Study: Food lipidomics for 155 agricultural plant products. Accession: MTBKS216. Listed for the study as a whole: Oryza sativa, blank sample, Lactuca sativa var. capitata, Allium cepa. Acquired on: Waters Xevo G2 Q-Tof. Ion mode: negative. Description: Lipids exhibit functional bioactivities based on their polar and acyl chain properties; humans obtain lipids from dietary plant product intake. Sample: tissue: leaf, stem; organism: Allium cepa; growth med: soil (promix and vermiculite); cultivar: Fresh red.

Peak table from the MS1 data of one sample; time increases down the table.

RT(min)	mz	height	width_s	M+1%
8.05	697.472	3.1e2	3	-
8.06	320.711	3.1e2	2	-
8.06	159.975	2.7e2	3	-
8.06	952.510	2.2e2	2	-
8.06	106.041	4.5e2	2	-
8.06	670.455	4.2e2	5	-
8.07	101.935	3.2e2	3	-
8.07	219.846	7.3e2	4	-
8.07	697.494	2.6e2	2	-
8.08	698.472	2.6e2	2	-
8.08	669.449	6.2e2	4	-
8.08	146.878	2.1e2	4	-
8.09	1447.968	3.6e2	4	-
8.09	693.445	3.2e2	3	-
8.10	142.880	3.4e2	1	-
8.10	123.055	2.3e2	2	-
8.10	257.817	2.1e2	4	-
8.11	318.728	4.3e2	3	-
8.11	106.040	3.0e2	1	-
8.11	693.463	4.2e2	2	-
8.11	107.021	2.2e2	2	-
8.11	144.885	4.1e2	1	-
8.11	106.044	2.4e2	1	-
8.11	137.012	2.0e2	3	-
8.12	322.712	4.2e2	2	-
8.12	697.472	3.9e2	3	-
8.12	696.455	3.6e2	2	-
8.12	769.422	2.1e2	5	-
8.12	1447.963	4.7e2	2	-
8.12	320.718	3.7e2	4	-
8.12	136.054	2.3e2	2	-
8.13	938.535	4.7e2	2	-
8.13	195.808	4.5e2	3	-
8.13	791.422	2.4e2	1	-
8.13	169.838	2.6e2	3	-
8.14	124.049	3.2e2	1	-
8.14	142.883	2.4e2	3	-
8.14	810.697	3.3e2	2	-
8.14	694.442	2.9e2	2	-
8.15	937.524	4.0e2	2	-
8.15	123.055	2.1e2	2	-
8.15	870.632	3.2e2	1	-
8.16	187.943	3.4e2	3	-
8.16	255.824	2.1e2	3	-
8.16	101.934	3.1e2	2	-
8.17	696.471	3.5e2	1	-
8.17	670.446	3.5e2	3	-
8.17	809.700	3.2e2	7	-
8.17	221.843	3.1e2	3	-
8.17	1088.829	3.1e2	2	-
8.17	136.051	2.7e2	1	-
8.17	691.433	2.2e2	3	-
8.18	485.294	3.4e2	3	-
8.18	197.808	7.9e2	5	-
8.18	219.845	6.3e2	4	-
8.18	127.049	3.2e2	2	-
8.19	870.615	4.5e2	4	-
8.20	142.882	3.4e2	2	-
8.20	694.457	2.0e2	2	-
8.20	139.005	2.5e2	3	-
8.21	144.882	4.9e2	3	-
8.21	101.929	4.2e2	2	-
8.21	693.441	4.1e2	2	-
8.21	322.712	2.7e2	5	-
8.21	124.050	3.9e2	2	-
8.21	221.849	2.9e2	1	-
8.22	106.043	3.1e2	3	-
8.22	159.974	2.0e2	1	-
8.22	200.857	3.1e2	1	-
8.22	182.836	2.0e2	1	-
8.23	136.047	5.0e2	3	-
8.23	1447.960	2.5e2	6	-
8.24	697.477	3.6e2	3	-
8.24	261.892	2.6e2	3	-
8.24	691.437	2.6e2	2	-
8.24	669.456	6.2e2	5	-
8.25	199.805	4.6e2	4	-
8.25	245.945	2.8e2	2	-
8.25	221.844	4.1e2	3	-
8.26	121.027	2.5e2	2	-
8.26	134.035	2.2e2	4	-
8.26	255.820	3.6e2	3	-
8.26	1445.937	2.1e2	3	-
8.27	672.464	8.0e2	2	-
8.27	195.809	7.5e2	4	-
8.28	107.027	2.7e2	1	-
8.28	938.531	2.5e2	2	-
8.28	322.718	3.3e2	2	-
8.29	101.932	2.6e2	2	-
8.29	146.880	2.3e2	1	-
8.29	756.438	2.1e2	2	-
8.29	691.436	5.3e2	2	-
8.29	191.858	2.1e2	3	-
8.29	673.473	3.4e2	1	-
8.30	669.448	6.2e2	3	-
8.30	937.524	2.8e2	2	-
8.30	591.598	2.3e2	1	-
8.30	201.958	2.1e2	3	-
8.30	696.466	5.5e2	2	-
8.30	693.448	3.8e2	2	-
8.31	672.471	6.0e2	2	-
8.31	221.841	2.5e2	1	-
8.32	695.458	7.2e2	5	-
8.32	939.529	3.5e2	2	-
8.32	139.015	2.0e2	2	-
8.32	127.051	2.6e2	2	-
8.32	322.712	2.5e2	2	-
8.32	781.747	2.0e2	5	-
8.32	199.806	4.7e2	3	-
8.32	430.630	2.6e2	2	-
8.32	1019.830	2.0e2	3	-
8.33	937.538	2.9e2	3	-
8.33	670.454	3.7e2	4	-
8.33	696.472	3.5e2	5	-
8.33	112.999	2.1e2	3	-
8.34	870.623	5.5e2	1	-
8.34	123.058	4.2e2	1	-
8.34	159.981	3.8e2	2	-
8.34	693.431	2.8e2	2	-
8.35	320.714	4.4e2	6	-
8.35	106.040	3.8e2	2	-
8.35	124.048	3.8e2	2	-
8.36	195.811	5.1e2	5	-
8.36	948.797	2.6e2	4	-
8.36	485.281	2.4e2	4	-
8.36	322.714	3.8e2	2	-
8.36	127.050	2.4e2	3	-
8.36	1445.937	2.1e2	3	-
8.37	197.810	5.5e2	4	-
8.37	221.842	3.6e2	2	-
8.37	142.882	3.4e2	5	-
8.37	697.483	3.3e2	7	-
8.37	182.836	2.0e2	1	-
8.38	937.527	5.3e2	3	-
8.38	1448.965	3.8e2	2	-
8.38	693.448	4.2e2	3	-
8.38	939.543	3.1e2	2	-
8.38	148.050	2.0e2	2	-
8.39	938.553	7.8e2	2	-
8.39	219.846	4.7e2	3	-
8.39	123.058	2.3e2	4	-
8.39	112.998	2.0e2	3	-
8.41	695.459	8.0e2	4	-
8.41	324.969	2.1e2	2	-
8.41	263.890	2.1e2	2	-
8.41	322.713	3.5e2	3	-
8.42	1021.807	2.5e2	2	-
8.42	199.808	4.3e2	3	-
8.42	952.519	3.0e2	2	-
8.43	106.039	3.6e2	2	-
8.43	110.042	2.3e2	2	-
8.43	221.843	4.5e2	4	-
8.43	697.469	6.7e2	2	-
8.43	672.470	4.5e2	5	-
8.43	134.032	3.3e2	2	-
8.43	757.434	2.6e2	2	-
8.44	288.760	2.4e2	2	-
8.44	1021.838	2.1e2	5	-
8.44	134.896	2.0e2	4	-
8.44	197.808	6.2e2	5	-
8.46	756.437	2.6e2	2	-
8.46	120.060	2.4e2	2	-
8.46	938.531	2.2e2	4	-
8.46	195.812	7.6e2	2	-
8.46	142.878	3.4e2	3	-
8.46	139.003	2.9e2	2	-
8.47	697.480	4.7e2	4	-
8.47	320.715	3.7e2	3	-
8.47	255.825	3.3e2	3	-
8.47	870.621	2.8e2	2	-
8.47	182.837	2.0e2	3	-
8.48	219.843	4.1e2	4	-
8.48	136.052	2.3e2	2	-
8.48	150.059	4.9e2	1	-
8.48	102.935	3.4e2	1	-
8.48	130.046	2.0e2	1	-
8.49	937.531	4.6e2	3	-
8.49	694.436	2.1e2	2	-
8.49	123.057	3.0e2	4	-
8.50	802.566	2.0e2	1	-
8.50	696.453	2.2e2	2	-
8.51	320.720	4.1e2	4	-
8.51	322.713	2.6e2	1	-
8.51	769.425	2.3e2	3	-
8.51	895.854	2.2e2	3	-
8.51	195.810	5.4e2	1	-
8.51	261.891	2.4e2	2	-
8.51	669.449	7.0e2	7	-
8.51	219.848	4.0e2	6	-
8.52	696.468	3.3e2	2	-
8.53	106.040	6.3e2	1	-
8.53	136.050	3.8e2	4	-
8.53	201.956	3.2e2	1	-
8.53	698.485	2.4e2	2	-
8.53	842.603	3.2e2	2	-
8.54	692.439	2.6e2	1	-
8.54	693.449	5.0e2	6	-
8.54	672.465	4.4e2	4	-
8.54	142.882	4.1e2	2	-
8.54	939.534	2.6e2	2	-
8.54	951.511	2.3e2	2	-
8.55	101.933	3.8e2	5	-
8.55	101.937	4.3e2	2	-
8.55	134.891	2.1e2	2	-
8.56	870.621	4.1e2	5	-
8.56	159.973	2.1e2	3	-
8.56	124.048	3.0e2	2	-
8.57	937.536	3.6e2	5	-
8.58	159.979	4.1e2	2	-
8.58	432.627	2.2e2	2	-
8.58	148.051	4.7e2	1	-
8.58	693.444	3.6e2	3	-
8.59	257.821	2.9e2	2	-
8.59	199.805	4.7e2	2	-
8.59	320.717	3.1e2	3	-
8.60	938.566	2.8e2	2	-
8.60	123.055	2.3e2	4	-
8.60	938.531	2.7e2	4	-
8.60	226.901	2.5e2	2	-
8.61	144.879	4.5e2	6	-
8.61	139.051	3.1e2	2	-
8.61	158.888	2.0e2	2	-
8.61	322.717	3.8e2	6	-
8.61	201.954	3.2e2	3	-
8.61	672.473	6.1e2	4	-
8.62	669.456	6.6e2	2	-
8.62	110.045	2.4e2	1	-
8.63	195.811	6.1e2	7	-
8.63	937.556	3.0e2	1	-
8.64	257.821	2.9e2	3	-
8.64	199.803	4.7e2	3	-
8.65	670.452	2.4e2	5	-
8.65	226.898	1.9e2	3	-
8.66	485.280	2.6e2	2	-
8.66	130.038	2.6e2	3	-
8.66	127.053	3.1e2	2	-
8.66	137.007	2.5e2	5	-
8.67	219.846	8.5e2	4	-
8.67	224.900	2.1e2	3	-
8.67	693.445	4.9e2	6	-
8.67	160.843	2.6e2	3	-
8.68	221.842	3.9e2	3	-
8.68	939.555	3.6e2	2	-
8.69	939.535	3.1e2	5	-
8.69	219.849	7.9e2	2	-
8.69	696.477	4.9e2	3	-
8.69	697.474	4.2e2	4	-
8.69	696.466	5.5e2	3	-
8.70	134.893	3.0e2	2	-
8.70	124.049	2.4e2	2	-
8.70	119.027	2.4e2	2	-
8.70	243.955	2.0e2	3	-
8.70	937.525	6.6e2	1	-
8.70	758.455	4.0e2	3	-
8.70	320.718	3.9e2	5	-
8.70	670.449	3.8e2	1	-
8.70	694.457	2.8e2	1	-
8.70	136.053	2.7e2	4	-
8.70	977.803	2.2e2	2	-
8.71	826.561	4.7e2	1	-
8.71	951.528	2.8e2	2	-
8.71	106.037	2.1e2	3	-
8.71	134.039	2.0e2	3	-
8.72	137.034	4.1e2	2	-
8.73	931.781	7.2e2	3	43
8.73	695.461	7.2e2	2	-
8.73	485.281	2.5e2	2	-
8.73	933.792	2.8e2	2	-
8.73	699.509	2.3e2	2	-
8.73	870.631	2.3e2	3	-
8.74	931.795	7.2e2	4	-
8.74	199.805	4.4e2	4	-
8.74	952.523	3.9e2	2	-
8.74	695.478	7.4e2	2	-
8.74	159.979	4.4e2	2	-
8.75	947.780	5.3e2	6	84
8.75	976.814	2.9e2	2	-
8.76	322.715	5.2e2	2	-
8.76	121.041	2.7e2	3	-
8.76	894.841	2.3e2	4	-
8.76	137.038	2.2e2	2	-
8.77	144.880	5.0e2	2	-
8.77	618.634	2.4e2	1	-
8.77	226.899	2.3e2	3	-
8.77	162.839	2.2e2	3	-
8.77	617.632	3.7e2	2	-
8.77	138.018	2.1e2	2	-
8.78	148.050	6.1e2	2	-
8.78	219.848	5.0e2	3	-
8.78	134.035	3.5e2	3	-
8.78	136.050	3.2e2	2	-
8.78	937.523	2.7e2	2	-
8.78	137.007	2.4e2	3	-
8.78	842.578	2.2e2	2	-
8.78	231.930	2.0e2	2	-
8.78	123.055	4.4e2	2	-
8.78	670.446	3.0e2	4	-
8.79	975.817	4.6e2	4	-
8.79	697.478	4.0e2	1	-
8.79	324.719	5.3e2	1	-
8.80	221.840	2.8e2	3	-
8.80	199.803	4.8e2	1	-
8.81	693.451	4.0e2	3	-
8.81	870.627	3.4e2	3	77
8.81	288.753	2.1e2	3	-
8.82	953.510	2.9e2	2	-
8.83	946.786	5.4e2	2	-
8.83	219.848	5.0e2	2	-
8.83	939.530	2.6e2	2	-
8.83	113.001	2.2e2	1	-
8.83	144.883	4.7e2	2	-
8.83	102.932	2.5e2	1	-
8.83	137.039	2.2e2	2	-
8.83	245.947	2.1e2	2	-
8.84	159.975	4.3e2	3	-
8.85	144.879	3.6e2	2	-
8.86	142.881	5.3e2	2	-
8.86	322.716	4.7e2	3	-
8.86	320.718	4.2e2	4	-
8.87	128.035	2.2e2	1	-
8.88	672.473	5.6e2	5	-
8.88	221.841	3.0e2	4	-
8.88	187.942	3.0e2	4	-
8.88	144.881	6.6e2	2	-
8.88	195.814	4.0e2	2	-
8.88	124.052	2.6e2	2	-
8.88	938.548	2.5e2	2	-
8.89	322.717	3.6e2	3	-
8.89	696.467	3.4e2	2	-
8.90	180.837	7.0e2	4	-
8.90	756.448	2.2e2	2	-
8.91	127.048	2.2e2	2	-
8.91	106.037	3.4e2	2	-
8.91	136.047	2.1e2	2	-
8.92	221.838	3.5e2	3	-
8.93	255.824	2.6e2	4	-
8.93	257.817	2.1e2	3	-
8.94	322.722	3.7e2	2	-
8.94	694.448	2.7e2	3	-
8.94	320.714	4.6e2	3	-
8.95	101.931	4.5e2	2	-
8.95	672.480	5.7e2	4	61
8.96	136.052	3.0e2	2	-
8.96	670.458	3.2e2	3	-
8.96	157.931	2.2e2	1	-
8.96	695.470	8.2e2	4	-
8.96	142.884	5.2e2	3	-
8.96	112.998	2.6e2	2	-
8.97	937.535	4.0e2	1	-
8.97	101.931	4.0e2	1	-
8.97	795.385	3.4e2	1	-
8.97	219.843	5.9e2	5	-
8.98	693.453	3.9e2	3	-
8.98	691.440	2.0e2	1	-
8.98	672.467	3.4e2	3	-
8.98	187.941	2.5e2	1	-
8.98	870.616	2.3e2	3	-
8.99	137.008	3.2e2	1	-
8.99	769.436	2.1e2	2	-
9.00	199.805	6.0e2	2	-
9.00	322.709	2.5e2	2	-
9.00	134.032	2.4e2	4	-
9.00	826.550	2.8e2	3	-
9.00	124.050	2.6e2	2	-
9.01	672.478	4.1e2	2	-
9.01	134.894	5.1e2	1	-
9.01	136.050	2.4e2	5	-
9.02	695.473	6.8e2	2	-
9.02	257.818	2.8e2	2	-
9.02	127.049	2.3e2	3	-
9.03	219.843	5.4e2	1	-
9.03	144.878	4.8e2	3	-
9.03	124.054	2.0e2	2	-
9.04	696.471	7.2e2	2	54
9.04	320.721	3.1e2	2	-
9.04	197.808	5.6e2	3	-
9.04	195.813	3.6e2	2	-
9.04	871.634	2.7e2	1	-
9.05	695.465	6.9e2	5	-
9.05	1031.804	4.8e2	2	28
9.05	1030.804	3.8e2	4	-
9.06	123.058	2.9e2	3	-
9.06	134.041	2.7e2	2	-
9.06	107.025	2.0e2	1	-
9.06	199.804	4.0e2	6	-
9.06	324.712	2.2e2	3	-
9.06	669.447	8.3e2	8	35
9.07	144.881	6.3e2	3	-
9.07	134.034	2.6e2	2	-
9.08	219.845	5.4e2	2	-
9.08	693.444	4.1e2	4	-
9.08	157.928	2.5e2	2	-
9.08	201.959	2.4e2	3	-
9.09	320.717	2.4e2	2	-
9.09	696.478	2.8e2	2	-
9.10	197.806	6.7e2	8	-
9.10	137.009	2.3e2	1	-
9.10	101.935	2.0e2	4	-
9.11	694.444	3.6e2	2	-
9.11	871.642	2.6e2	1	-
